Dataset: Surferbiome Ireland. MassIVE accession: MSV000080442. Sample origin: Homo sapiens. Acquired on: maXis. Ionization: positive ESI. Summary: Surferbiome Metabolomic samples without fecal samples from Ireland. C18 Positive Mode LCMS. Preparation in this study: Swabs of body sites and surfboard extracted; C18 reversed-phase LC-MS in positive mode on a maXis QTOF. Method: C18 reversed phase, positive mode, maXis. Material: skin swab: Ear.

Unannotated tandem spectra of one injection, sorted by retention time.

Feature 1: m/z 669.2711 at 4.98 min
1) 669.2701(10000)
2) 667.4219(1793)
3) 667.3459(1974)
4) 666.4367(2467)
5) 609.2452(3438)
6) 373.2100(1727)
7) 351.2132(2007)
8) 253.1608(1842)
9) 169.0997(2698)
10) 107.0480(1826)

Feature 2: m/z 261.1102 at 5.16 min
1) 261.1125(10000)
2) 243.1562(1627)
3) 243.0260(1508)
4) 189.1025(1388)
5) 188.0734(1388)
6) 169.9306(1459)
7) 127.0747(1483)
8) 109.1002(1531)
9) 93.0682(1316)
10) 85.0304(1436)

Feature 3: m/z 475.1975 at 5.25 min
1) 443.2564(2688)
2) 415.1895(3977)
3) 268.1493(3362)
4) 237.0785(2632)
5) 233.0831(3137)
6) 169.0133(3220)
7) 163.0748(10000)
8) 149.0269(2661)
9) 125.0947(2856)
10) 105.0326(2549)

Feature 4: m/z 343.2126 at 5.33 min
1) 343.2092(6885)
2) 307.1855(9341)
3) 163.0747(10000)
4) 157.0890(6948)
5) 137.1650(5029)
6) 137.0960(5688)
7) 125.0969(6406)
8) 105.0314(8325)
9) 99.0795(6050)
10) 95.0849(6167)

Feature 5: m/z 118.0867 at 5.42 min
1) 118.1094(1737)
2) 118.0863(10000)
3) 118.0576(447)
4) 117.9453(500)

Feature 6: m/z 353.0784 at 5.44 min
1) 353.0764(10000)
2) 337.2328(3167)
3) 335.2162(2959)
4) 319.2198(3208)
5) 251.1925(2959)
6) 189.1174(3000)
7) 123.0797(2834)
8) 119.0488(2959)
9) 103.0777(5415)
10) 99.0862(3250)

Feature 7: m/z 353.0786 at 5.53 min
1) 353.0785(10000)
2) 351.3130(3118)
3) 351.2101(3523)
4) 342.2661(3076)
5) 337.2684(2996)
6) 291.1974(3523)
7) 226.1553(3359)
8) 219.1084(2754)
9) 203.1219(2834)
10) 121.1110(3279)

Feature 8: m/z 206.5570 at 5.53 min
1) 204.0522(3940)
2) 197.0103(6304)
3) 195.0480(5093)
4) 178.9969(6362)
5) 176.1035(5332)
6) 161.9899(4121)
7) 143.9972(3879)
8) 125.9878(4727)
9) 105.0349(10000)
10) 100.0999(4121)

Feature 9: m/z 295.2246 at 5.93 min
1) 295.2247(10000)
2) 277.2170(7627)
3) 277.1627(4575)
4) 259.1989(5142)
5) 221.1140(3843)
6) 179.1450(4067)
7) 149.1351(3899)
8) 129.0882(3899)
9) 109.0997(5083)
10) 91.0617(3955)

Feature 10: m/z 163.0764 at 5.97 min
1) 163.0769(10000)
2) 106.0370(598)
3) 105.0340(6606)

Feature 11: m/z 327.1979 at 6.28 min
1) 327.1958(10000)
2) 312.3198(5986)
3) 303.1608(5986)
4) 267.1792(6768)
5) 262.2224(4670)
6) 198.1075(5029)
7) 185.0288(4851)
8) 183.0450(7305)
9) 125.0925(5269)
10) 85.0999(4670)

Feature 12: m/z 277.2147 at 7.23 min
1) 277.2167(10000)
2) 259.2058(3254)
3) 233.1240(2642)
4) 231.0335(3916)
5) 205.0988(2264)
6) 198.1359(3301)
7) 165.1221(2358)
8) 149.1401(2688)
9) 137.1337(4058)
10) 109.1024(2500)
